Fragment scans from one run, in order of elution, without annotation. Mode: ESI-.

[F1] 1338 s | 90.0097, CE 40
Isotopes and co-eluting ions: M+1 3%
**SMALL** 74.9906, 88.0783
**LARGE** 90.0097

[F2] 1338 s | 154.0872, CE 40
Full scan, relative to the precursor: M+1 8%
**SMALL** 56.0425
**MEDIUM** 61.9881, 66.0096, 88.0002, 102.0306
**LARGE** 85.0044, 127.0261, 154.0874

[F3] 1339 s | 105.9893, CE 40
**MEDIUM** 51.9013, 105.9897
**LARGE** 59.9962, 78.9589

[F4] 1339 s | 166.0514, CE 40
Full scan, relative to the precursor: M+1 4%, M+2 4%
**SMALL** 80.9651, 136.0531, 150.0094
**LARGE** 79.9573, 166.0542

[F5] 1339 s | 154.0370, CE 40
**SMALL** 63.9435
**MEDIUM** 60.9000, 61.9882, 66.0096, 88.0010, 107.9264, 154.0381
**LARGE** 85.0044, 127.0261

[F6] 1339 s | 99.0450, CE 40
**LARGE** 52.0226, 57.0343, 61.4137

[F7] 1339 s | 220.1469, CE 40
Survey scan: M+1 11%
**SMALL** 55.0365, 55.0390, 55.0444, 55.0470, 73.0284, 82.9008
**MEDIUM** 148.0531, 205.1234
**LARGE** 220.1476

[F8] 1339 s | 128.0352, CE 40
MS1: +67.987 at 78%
**MEDIUM** 52.7279, 52.9881, 72.0092, 72.1609, 88.7501
**LARGE** 128.0356

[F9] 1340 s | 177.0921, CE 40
**MEDIUM** 149.0973
**LARGE** 177.0922

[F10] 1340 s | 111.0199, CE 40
**LARGE** 64.3833, 65.1488, 65.9982, 111.0198

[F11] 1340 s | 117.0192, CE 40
**SMALL** 108.8530
**LARGE** 99.9258

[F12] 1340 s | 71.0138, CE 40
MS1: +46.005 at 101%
**MEDIUM** 58.8722
**LARGE** 71.0139

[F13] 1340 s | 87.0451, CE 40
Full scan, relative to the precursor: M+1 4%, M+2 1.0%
**LARGE** 87.0451

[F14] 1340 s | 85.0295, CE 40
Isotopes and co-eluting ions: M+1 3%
**MEDIUM** 50.9772, 75.2473
**LARGE** 85.0294

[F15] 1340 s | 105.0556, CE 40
**LARGE** 51.2199, 63.3666, 64.5219, 89.4775

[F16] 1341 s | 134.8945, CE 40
**MEDIUM** 90.9232, 93.0346, 99.9253, 107.0505
**LARGE** 134.8948

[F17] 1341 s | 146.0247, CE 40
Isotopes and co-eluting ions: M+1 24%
**MEDIUM** 65.9610, 74.5288
**LARGE** 146.0253

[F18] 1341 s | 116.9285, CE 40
**SMALL** 57.2064, 57.8245, 71.9090, 78.6837, 103.6801
**LARGE** 100.9258

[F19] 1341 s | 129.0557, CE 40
**LARGE** 57.4640, 62.6273, 72.3747, 129.0556

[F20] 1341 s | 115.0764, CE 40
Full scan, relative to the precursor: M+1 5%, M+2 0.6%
**MEDIUM** 56.0446, 61.6987, 83.2626
**LARGE** 99.9258

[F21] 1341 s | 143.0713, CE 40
**LARGE** 60.0639, 117.8352

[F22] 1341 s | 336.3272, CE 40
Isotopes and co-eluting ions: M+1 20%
**MEDIUM** 58.9840, 67.9226, 109.9368, 254.9072, 274.8823
**LARGE** 336.3267

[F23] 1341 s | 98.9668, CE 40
**LARGE** 57.0343, 61.4088, 66.2583, 67.3871, 83.3929, 94.5776

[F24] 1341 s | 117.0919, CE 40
**SMALL** 96.9292
**LARGE** 99.9258

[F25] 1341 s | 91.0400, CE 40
**MEDIUM** 59.9671
**LARGE** 74.9908

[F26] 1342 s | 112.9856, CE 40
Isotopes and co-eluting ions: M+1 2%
**LARGE** 68.9957

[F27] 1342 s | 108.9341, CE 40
**MEDIUM** 52.1365, 54.7880, 55.6143, 59.4346, 71.2153, 94.5014
**LARGE** 90.9234

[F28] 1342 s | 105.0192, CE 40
**LARGE** 54.8931, 55.0474, 58.9862, 59.0136, 65.0165, 69.9735, 72.0855, 75.0048, 85.8808, 86.0548

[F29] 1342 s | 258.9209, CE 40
**MEDIUM** 110.1205, 116.9294, 248.8646
**LARGE** 214.9149, 240.9113, 258.9208

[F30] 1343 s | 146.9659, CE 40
**MEDIUM** 62.8508, 79.0981, 126.6451, 137.3321
**LARGE** 61.9883

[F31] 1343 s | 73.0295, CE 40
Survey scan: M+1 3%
**LARGE** 73.0295

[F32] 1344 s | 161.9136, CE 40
**SMALL** 61.9882
**MEDIUM** 161.9136
**LARGE** 115.9207

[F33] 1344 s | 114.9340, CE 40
**MEDIUM** 97.9312
**LARGE** 114.9341

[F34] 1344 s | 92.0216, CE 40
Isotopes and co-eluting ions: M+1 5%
**MEDIUM** 59.9672, 60.9667, 74.9909, 75.9944, 92.0215
**LARGE** 75.9902

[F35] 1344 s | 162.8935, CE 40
**SMALL** 82.0332, 89.0426, 118.9928
**MEDIUM** 56.9956, 61.9881, 116.9207, 122.9676, 133.0656, 145.8905
**LARGE** 162.8934

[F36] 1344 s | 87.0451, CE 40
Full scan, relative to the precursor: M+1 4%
**LARGE** 64.7303, 85.2093

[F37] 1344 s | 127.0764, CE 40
**LARGE** 100.8533, 127.0759

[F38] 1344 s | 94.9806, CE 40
**SMALL** 51.4058, 75.8074, 78.1110
**LARGE** 77.9696

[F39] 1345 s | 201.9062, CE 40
**SMALL** 61.9881, 99.9259
**LARGE** 116.9285

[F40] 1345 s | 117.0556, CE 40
**LARGE** 99.9258

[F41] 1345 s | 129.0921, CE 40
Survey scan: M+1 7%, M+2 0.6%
**MEDIUM** 50.9549, 77.8772
**LARGE** 129.0919

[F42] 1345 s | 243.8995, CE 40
**SMALL** 138.0199, 151.9144
**MEDIUM** 197.9064
**LARGE** 61.9882, 243.8995

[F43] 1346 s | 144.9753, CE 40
**LARGE** 75.3399, 100.5387, 122.0274

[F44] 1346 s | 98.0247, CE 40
**MEDIUM** 58.7750
**LARGE** 98.0247

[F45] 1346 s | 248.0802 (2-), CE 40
**MEDIUM** 65.9854, 77.9969, 116.1488, 173.5669, 176.9937, 184.5041, 230.4680
**LARGE** 61.9882, 184.0017, 248.0803

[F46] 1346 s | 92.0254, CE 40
**SMALL** 64.9692, 78.8930
**MEDIUM** 74.9906, 75.9943, 92.0215
**LARGE** 75.9902

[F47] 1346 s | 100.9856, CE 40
**LARGE** 72.8078, 79.2010, 79.3341, 85.4366

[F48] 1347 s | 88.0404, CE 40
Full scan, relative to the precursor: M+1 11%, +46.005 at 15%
**LARGE** 56.0126, 68.9289, 88.0404

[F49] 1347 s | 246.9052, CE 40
**SMALL** 144.0346
**MEDIUM** 61.9879
**LARGE** 246.9055

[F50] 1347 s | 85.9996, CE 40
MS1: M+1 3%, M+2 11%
**MEDIUM** 53.2704, 53.6336, 71.9658
**LARGE** 85.9996

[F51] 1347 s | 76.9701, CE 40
**SMALL** 59.9671, 59.9851, 61.9640
**LARGE** 76.9701

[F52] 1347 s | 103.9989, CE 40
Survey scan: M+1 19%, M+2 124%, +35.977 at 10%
**LARGE** 63.4122, 83.7473, 99.5472, 102.0455

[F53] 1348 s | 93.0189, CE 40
**LARGE** 65.0397, 73.0115, 74.9910, 76.9876

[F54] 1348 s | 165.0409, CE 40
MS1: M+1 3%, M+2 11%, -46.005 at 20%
**SMALL** 91.0223, 93.0017, 93.0348, 147.8932, 150.0329
**MEDIUM** 74.9907, 121.0295, 165.0412
**LARGE** 149.0096

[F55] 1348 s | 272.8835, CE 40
**SMALL** 99.9256, 236.8624, 254.8737
**MEDIUM** 61.9882
**LARGE** 116.9286, 272.8834

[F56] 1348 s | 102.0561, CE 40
**LARGE** 61.9882, 73.0298, 95.9451, 102.0570

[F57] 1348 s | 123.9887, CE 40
**LARGE** 52.6418, 58.9347, 104.8738

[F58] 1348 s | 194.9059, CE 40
**SMALL** 72.9861, 160.8920
**MEDIUM** 107.0135, 117.9286, 125.0244, 135.0087, 153.0197, 178.9031
**LARGE** 177.8953, 181.0018

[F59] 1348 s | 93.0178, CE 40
**LARGE** 65.0396, 73.0114, 74.9908, 76.9877

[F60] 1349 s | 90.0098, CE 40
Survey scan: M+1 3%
**SMALL** 79.2083
**LARGE** 90.0098

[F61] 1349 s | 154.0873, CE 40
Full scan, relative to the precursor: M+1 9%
**SMALL** 66.0099, 88.0003, 137.1376
**MEDIUM** 61.9882, 106.8794, 107.9258
**LARGE** 85.0045, 127.0262, 154.0874

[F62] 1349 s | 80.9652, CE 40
**MEDIUM** 78.9590
**LARGE** 80.9653

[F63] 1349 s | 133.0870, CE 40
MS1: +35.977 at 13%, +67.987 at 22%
**LARGE** 52.9859, 58.5474, 66.4706, 76.5658, 101.3475, 104.9071, 130.1870

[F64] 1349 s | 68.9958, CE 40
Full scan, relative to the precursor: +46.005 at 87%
**MEDIUM** 55.6747
**LARGE** 68.9958

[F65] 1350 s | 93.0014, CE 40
**MEDIUM** 93.0013
**LARGE** 65.0396, 73.0115, 74.9908, 76.9876

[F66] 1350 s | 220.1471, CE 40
**SMALL** 55.0361, 55.0391, 55.0444, 55.0470, 119.1369, 177.1291, 205.1454
**MEDIUM** 148.0529, 205.1235
**LARGE** 220.1470

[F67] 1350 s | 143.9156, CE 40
**LARGE** 99.9256, 135.1036, 137.8233

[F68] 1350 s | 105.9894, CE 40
**MEDIUM** 82.0078, 97.1079
**LARGE** 59.9962, 78.9588

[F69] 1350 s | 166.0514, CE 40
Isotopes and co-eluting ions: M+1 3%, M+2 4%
**SMALL** 80.9652, 136.0531, 150.0095
**LARGE** 79.9573, 166.0542

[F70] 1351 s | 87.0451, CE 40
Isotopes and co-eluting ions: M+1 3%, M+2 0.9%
**SMALL** 54.1283, 78.2287
**LARGE** 87.0452

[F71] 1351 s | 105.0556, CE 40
**LARGE** 58.3079, 59.0137, 72.4031, 73.7574, 87.5459, 94.6726, 98.3844

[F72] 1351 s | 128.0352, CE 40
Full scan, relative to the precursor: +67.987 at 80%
**LARGE** 56.6464, 56.8452, 89.4178, 128.0357

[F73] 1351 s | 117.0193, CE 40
**LARGE** 99.9258

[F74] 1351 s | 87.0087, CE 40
**LARGE** 52.2493, 66.8929, 74.1307

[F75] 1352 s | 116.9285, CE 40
**MEDIUM** 78.7760
**LARGE** 100.9259

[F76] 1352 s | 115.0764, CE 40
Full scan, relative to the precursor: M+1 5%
**MEDIUM** 52.2000, 75.8169, 94.6976, 103.8460, 108.5736
**LARGE** 99.9257

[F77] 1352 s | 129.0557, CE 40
**LARGE** 52.7382, 75.5103, 76.9564, 80.0201

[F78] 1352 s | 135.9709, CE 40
**MEDIUM** 118.1072
**LARGE** 109.9419, 135.9707

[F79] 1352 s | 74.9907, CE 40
**SMALL** 59.6856, 69.0010, 73.0293
**LARGE** 59.9671, 74.9907

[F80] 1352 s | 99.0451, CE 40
**LARGE** 60.1640, 61.7763, 99.0452

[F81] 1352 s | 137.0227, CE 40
**MEDIUM** 65.0013, 99.9009, 117.0175
**LARGE** 137.0229

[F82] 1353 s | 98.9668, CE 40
**LARGE** 57.0343, 74.9208, 88.1252

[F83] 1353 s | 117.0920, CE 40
**SMALL** 56.9371
**LARGE** 99.9258

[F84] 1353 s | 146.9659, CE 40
**MEDIUM** 56.3695, 92.6615
**LARGE** 61.9882

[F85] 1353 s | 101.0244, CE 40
**LARGE** 53.6434

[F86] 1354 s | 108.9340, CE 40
**MEDIUM** 92.6194
**LARGE** 90.9234

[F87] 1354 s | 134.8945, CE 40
**MEDIUM** 93.0344, 107.0505
**LARGE** 134.8945

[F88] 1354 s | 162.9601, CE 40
**MEDIUM** 61.9881, 118.9922, 135.0450, 147.0311, 147.0818
**LARGE** 56.9955, 116.9207, 122.9675, 133.0659, 145.8906

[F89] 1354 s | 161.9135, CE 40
**MEDIUM** 161.9137
**LARGE** 115.9207

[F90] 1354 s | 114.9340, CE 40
**MEDIUM** 71.0502, 97.9313, 102.0267
**LARGE** 114.9339

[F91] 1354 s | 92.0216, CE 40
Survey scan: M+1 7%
**MEDIUM** 57.9090, 59.9670, 74.9905, 75.9942, 92.0211
**LARGE** 75.9902

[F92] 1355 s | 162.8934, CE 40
**SMALL** 61.9881, 89.0425, 116.9121, 147.0806
**MEDIUM** 56.9956, 116.9207, 122.9674, 133.0661, 145.8905
**LARGE** 162.8935

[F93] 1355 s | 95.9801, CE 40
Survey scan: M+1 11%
**SMALL** 54.6555, 75.6334, 77.5332, 91.2190
**LARGE** 77.9696, 95.9801

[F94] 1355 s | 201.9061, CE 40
**SMALL** 61.9883, 117.9281
**MEDIUM** 99.9256
**LARGE** 116.9286

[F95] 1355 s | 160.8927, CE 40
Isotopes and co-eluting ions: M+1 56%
**SMALL** 54.9884, 72.9696, 73.0294, 77.0696, 116.9599
**MEDIUM** 60.9930, 116.9285, 143.8900
**LARGE** 160.8928

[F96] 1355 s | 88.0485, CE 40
**LARGE** 50.3361, 74.6331, 74.7817, 88.0487

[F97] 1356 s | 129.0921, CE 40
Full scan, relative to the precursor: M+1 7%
**MEDIUM** 50.8667, 51.6923, 65.3424, 85.1902, 88.0913, 118.8580
**LARGE** 129.0921

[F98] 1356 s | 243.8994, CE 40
**SMALL** 138.0194, 151.9135
**MEDIUM** 197.9064
**LARGE** 61.9882, 243.8994

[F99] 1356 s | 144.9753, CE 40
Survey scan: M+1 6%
**LARGE** 56.9273, 63.0260, 69.9690, 73.9729, 78.1120, 92.0731, 113.8591, 115.0847, 140.0071, 140.0193

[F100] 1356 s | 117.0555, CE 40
**LARGE** 99.9258

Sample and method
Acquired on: Thermo Q Exactive HF-X Orbitrap
Preparation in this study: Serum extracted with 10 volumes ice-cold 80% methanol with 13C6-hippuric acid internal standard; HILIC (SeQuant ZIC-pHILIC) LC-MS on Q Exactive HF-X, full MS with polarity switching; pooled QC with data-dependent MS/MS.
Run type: pooled QC
Method: negative ion data-dependent MS/MS
Sample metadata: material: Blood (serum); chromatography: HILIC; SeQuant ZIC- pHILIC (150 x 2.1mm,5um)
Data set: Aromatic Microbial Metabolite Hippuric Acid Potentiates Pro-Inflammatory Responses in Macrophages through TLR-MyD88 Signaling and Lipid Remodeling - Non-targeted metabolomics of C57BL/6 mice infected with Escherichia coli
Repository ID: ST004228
